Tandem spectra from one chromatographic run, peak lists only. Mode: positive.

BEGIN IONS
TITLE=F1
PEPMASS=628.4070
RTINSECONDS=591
133.0859 5
134.0896 1
144.0753 3
166.0891 2
177.1107 3
210.1138 1
221.1374 1
241.1818 2
283.2625 8
284.2670 1
289.1616 1
311.2902 2
333.1886 2
377.2162 2
421.2416 1
626.5317 1
628.4075 100
END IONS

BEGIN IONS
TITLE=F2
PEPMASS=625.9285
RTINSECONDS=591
117.0913 14
133.0862 77
144.0765 49
166.0879 48
177.1116 74
178.1165 17
188.1031 30
221.1406 14
241.1828 19
283.2626 100
284.2641 28
289.1574 13
311.2928 34
333.1873 28
377.2146 30
419.2224 15
421.2435 17
485.3450 19
END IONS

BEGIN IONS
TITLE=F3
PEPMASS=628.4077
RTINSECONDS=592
133.0851 6
144.0761 4
166.0897 2
177.1123 6
221.1378 2
241.1801 2
283.2625 24
284.2643 5
311.2952 2
333.1866 2
628.4081 100
END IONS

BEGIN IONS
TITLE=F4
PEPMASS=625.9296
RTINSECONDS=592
133.0857 43
144.0764 22
166.0891 12
177.1120 22
188.1027 9
221.1403 5
241.1820 10
283.2630 100
284.2634 19
311.2929 9
333.1878 10
377.2148 11
421.2426 5
499.3748 5
END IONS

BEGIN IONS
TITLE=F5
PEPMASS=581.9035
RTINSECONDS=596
133.0863 69
144.0747 46
166.0884 34
177.1128 69
188.0996 29
221.1374 21
283.2616 100
284.2658 23
333.1881 31
377.2161 27
421.2421 15
457.3130 13
569.3120 17
END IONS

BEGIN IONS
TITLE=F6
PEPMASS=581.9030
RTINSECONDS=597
133.0856 96
144.0756 53
177.1107 100
188.1033 53
283.2632 90
333.1926 66
377.2186 77
421.2377 53
END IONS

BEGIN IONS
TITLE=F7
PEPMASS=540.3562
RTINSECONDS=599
133.0847 7
144.0766 6
177.1112 5
283.2593 7
333.1891 5
497.2764 10
498.2852 5
540.3550 100
END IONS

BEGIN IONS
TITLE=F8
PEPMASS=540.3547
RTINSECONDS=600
133.0867 4
144.0774 8
177.1130 4
479.3470 6
480.3515 3
497.2753 11
498.2802 5
538.5526 6
540.3536 100
END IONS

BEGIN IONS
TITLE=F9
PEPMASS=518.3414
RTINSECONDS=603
133.0853 5
144.0773 4
377.2133 7
515.3913 100
516.3926 78
518.3410 68
END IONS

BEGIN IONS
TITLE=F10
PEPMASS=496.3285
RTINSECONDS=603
133.0856 4
144.0748 3
177.1128 6
333.1851 4
377.2160 3
481.2577 3
496.3283 100
END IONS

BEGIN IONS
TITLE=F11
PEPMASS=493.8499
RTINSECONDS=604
133.0847 96
144.0778 56
166.0883 55
177.1121 100
221.1382 37
289.1601 50
333.1836 48
377.2127 49
427.3418 54
481.2600 50
END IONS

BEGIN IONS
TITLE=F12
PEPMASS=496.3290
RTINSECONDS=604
133.0855 6
144.0781 4
166.0891 6
177.1116 5
333.1901 4
377.2152 5
496.3277 100
END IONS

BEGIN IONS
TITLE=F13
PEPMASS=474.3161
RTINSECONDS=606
133.0864 7
177.1128 8
251.0447 5
333.1917 5
437.2358 4
471.3648 80
472.3687 47
474.3152 100
END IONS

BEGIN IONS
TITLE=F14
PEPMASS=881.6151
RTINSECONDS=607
177.1146 2
881.6166 100
END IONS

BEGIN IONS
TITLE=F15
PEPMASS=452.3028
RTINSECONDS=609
312.3636 100
452.3015 97
END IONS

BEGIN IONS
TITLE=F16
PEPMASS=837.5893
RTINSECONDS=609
837.5907 100
END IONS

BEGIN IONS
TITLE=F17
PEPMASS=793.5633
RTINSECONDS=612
793.3212 1
793.5638 100
793.7237 1
END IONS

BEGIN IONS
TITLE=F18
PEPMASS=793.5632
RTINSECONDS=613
184.0718 2
793.5640 100
END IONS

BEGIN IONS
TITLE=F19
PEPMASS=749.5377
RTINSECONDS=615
749.5379 100
END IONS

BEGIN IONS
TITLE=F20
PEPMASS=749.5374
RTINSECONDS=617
747.5246 3
749.5374 100
END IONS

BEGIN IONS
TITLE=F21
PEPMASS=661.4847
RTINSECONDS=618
661.3466 1
661.4854 100
END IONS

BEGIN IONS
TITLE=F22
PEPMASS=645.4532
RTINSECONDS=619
391.3004 4
643.5876 5
645.4546 100
END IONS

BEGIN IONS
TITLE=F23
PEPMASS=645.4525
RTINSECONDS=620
121.0118 4
155.0166 3
391.3077 7
645.4531 100
END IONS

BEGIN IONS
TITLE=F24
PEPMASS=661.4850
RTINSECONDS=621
661.4852 100
END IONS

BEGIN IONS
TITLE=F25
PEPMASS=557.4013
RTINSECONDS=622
311.2939 5
312.2963 4
557.4012 100
END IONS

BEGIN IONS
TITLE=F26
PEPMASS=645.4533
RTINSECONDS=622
137.0100 8
391.3018 4
643.4336 5
643.5941 5
645.4539 100
END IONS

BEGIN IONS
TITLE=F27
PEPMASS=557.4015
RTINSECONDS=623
311.2924 5
557.4026 100
END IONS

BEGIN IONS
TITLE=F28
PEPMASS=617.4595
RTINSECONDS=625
617.3368 5
617.4590 100
END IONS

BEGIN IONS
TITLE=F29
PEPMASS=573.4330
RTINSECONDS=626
573.4323 100
END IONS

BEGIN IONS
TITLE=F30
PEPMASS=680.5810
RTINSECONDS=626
95.0877 1
99.0426 2
109.1010 1
123.1168 2
135.1161 2
141.1248 3
169.1584 2
181.1219 1
183.1374 2
251.2382 2
261.2203 3
263.2364 3
279.2346 1
283.2630 100
284.2656 20
285.2702 4
295.2264 1
297.2404 2
307.2615 5
309.2777 2
311.2950 5
323.2576 59
324.2603 13
325.2718 5
326.2741 3
678.5692 1
680.5805 43
END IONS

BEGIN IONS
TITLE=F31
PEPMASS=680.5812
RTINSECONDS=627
125.0962 2
169.1616 2
183.1365 2
185.1515 2
251.2351 2
261.2223 2
283.2635 100
284.2671 22
285.2691 3
295.2257 6
297.2437 2
307.2625 7
309.2745 2
311.2936 9
312.2942 2
323.2578 53
323.3202 2
324.2613 11
325.2707 5
680.5826 47
END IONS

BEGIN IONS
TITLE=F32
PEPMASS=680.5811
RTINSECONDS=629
153.1259 4
169.1601 2
263.2341 2
283.2631 100
284.2667 23
285.2695 2
295.2263 7
297.2442 3
307.2601 5
309.2814 3
311.2938 12
312.2993 2
323.2579 59
324.2599 17
325.2701 7
680.5795 54
END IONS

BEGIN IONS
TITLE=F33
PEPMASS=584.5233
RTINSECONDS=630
199.1687 8
200.1778 2
227.2003 39
228.2045 7
255.2317 100
256.2342 20
257.2378 2
283.2637 30
284.2662 6
311.2945 11
584.5254 14
END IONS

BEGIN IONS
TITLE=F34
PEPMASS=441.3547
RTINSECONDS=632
214.2567 2
270.3167 2
438.5010 19
439.5072 10
441.3545 100
END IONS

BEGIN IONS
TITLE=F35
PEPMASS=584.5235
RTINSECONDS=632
199.1696 33
200.1745 6
227.1994 49
228.2050 6
255.2310 100
256.2336 21
283.2628 47
284.2662 14
311.2936 36
312.2973 8
584.5249 36
END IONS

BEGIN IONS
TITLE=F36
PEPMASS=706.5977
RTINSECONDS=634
305.2481 6
307.2616 9
309.2782 100
310.2833 20
311.2942 22
323.2575 55
324.2608 17
325.2731 8
706.5948 36
END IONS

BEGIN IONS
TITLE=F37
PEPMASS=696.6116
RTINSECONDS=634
245.2216 9
263.2354 10
283.2631 100
284.2664 17
285.2687 6
293.2493 7
297.2780 51
298.2813 12
307.2625 41
309.2741 7
311.2937 19
312.2950 6
323.2539 4
325.2737 14
326.2759 5
694.6087 9
696.6138 67
END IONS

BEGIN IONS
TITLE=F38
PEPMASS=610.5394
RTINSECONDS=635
109.1023 5
227.2012 38
228.2032 7
253.2155 76
254.2182 13
255.2315 92
256.2339 22
257.2335 5
281.2472 100
282.2515 23
283.2623 77
284.2663 18
309.2781 35
310.2823 13
610.5367 52
END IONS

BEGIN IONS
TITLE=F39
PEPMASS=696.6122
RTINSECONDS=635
245.2290 6
263.2355 8
279.2304 5
283.2624 100
284.2666 23
297.2774 39
298.2826 9
307.2620 32
308.2700 8
309.2776 8
311.2943 16
323.2567 5
324.2607 4
325.2737 10
694.5963 5
696.6100 68
END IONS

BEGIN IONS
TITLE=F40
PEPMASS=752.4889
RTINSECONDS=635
133.0872 8
144.0784 7
166.0894 9
177.1129 10
178.1139 5
188.1018 4
752.4893 100
END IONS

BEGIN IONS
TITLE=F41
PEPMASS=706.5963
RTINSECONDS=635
305.2502 4
307.2632 7
309.2789 100
310.2812 23
311.2946 29
312.2935 5
321.2400 4
323.2574 74
324.2596 16
325.2706 12
706.5961 48
END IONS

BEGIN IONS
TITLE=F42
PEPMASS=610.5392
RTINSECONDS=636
227.1991 25
228.2060 6
253.2164 73
254.2201 18
255.2314 51
256.2345 9
257.2399 3
281.2471 57
282.2507 10
283.2629 100
284.2662 17
285.2693 3
309.2781 23
310.2797 7
610.5399 47
END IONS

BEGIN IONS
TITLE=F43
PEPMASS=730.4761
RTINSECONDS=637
133.0866 8
144.0769 5
166.0903 5
177.1115 6
178.1165 4
188.1013 6
421.2363 3
728.4979 3
730.4756 100
END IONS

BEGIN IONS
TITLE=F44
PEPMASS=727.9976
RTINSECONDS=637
124.0803 32
133.0854 93
144.0777 85
166.0891 47
177.1110 100
188.1022 32
311.2935 71
312.3021 32
333.1837 31
421.2356 33
END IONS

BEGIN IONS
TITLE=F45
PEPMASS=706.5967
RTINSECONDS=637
133.0869 7
135.1175 6
144.0760 9
166.0896 8
177.1118 6
305.2451 6
307.2608 7
309.2783 100
310.2822 25
311.2939 35
312.2983 11
321.2439 12
323.2577 65
324.2629 13
325.2707 21
706.5959 59
END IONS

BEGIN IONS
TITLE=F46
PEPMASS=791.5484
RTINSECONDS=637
184.0708 23
185.0756 6
311.2945 4
708.4717 8
708.9601 5
789.5369 36
791.5494 100
END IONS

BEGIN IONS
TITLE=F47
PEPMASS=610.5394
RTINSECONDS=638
227.2003 18
228.2010 4
253.2155 94
254.2178 18
255.2327 47
256.2336 9
281.2463 51
282.2513 4
283.2620 100
284.2669 21
285.2712 4
309.2775 18
310.2792 5
610.5388 31
END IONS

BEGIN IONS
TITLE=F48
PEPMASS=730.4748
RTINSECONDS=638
133.0888 5
144.0764 4
188.1014 6
728.4955 8
730.4749 100
END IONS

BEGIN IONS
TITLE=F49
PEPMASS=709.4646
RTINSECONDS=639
133.0872 11
144.0760 10
166.0903 7
177.1124 12
188.1026 8
263.2349 7
283.2623 26
309.2782 95
310.2815 26
311.2937 44
312.2994 8
321.2448 11
323.2565 62
324.2621 17
325.2716 12
377.2122 7
706.5970 34
707.5991 38
709.4652 100
END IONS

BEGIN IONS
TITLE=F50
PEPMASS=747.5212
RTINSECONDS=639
184.0713 4
309.2840 4
311.2953 6
312.2937 5
745.5019 9
747.5211 100
END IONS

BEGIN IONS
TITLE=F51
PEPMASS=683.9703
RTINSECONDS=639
133.0866 13
144.0768 19
166.0896 17
177.1130 22
210.1169 9
221.1354 12
232.1283 13
283.2630 100
284.2655 45
297.2441 10
298.2410 8
307.2646 8
311.2931 36
312.2928 17
323.2572 31
324.2638 13
325.2724 50
326.2777 8
333.1849 15
680.5820 9
681.5886 16
END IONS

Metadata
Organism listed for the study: Homo sapiens
Acquired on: maXis
Health: no asthma
Material: child mattress dust
Title: Mattress Dust
Keywords: asthma
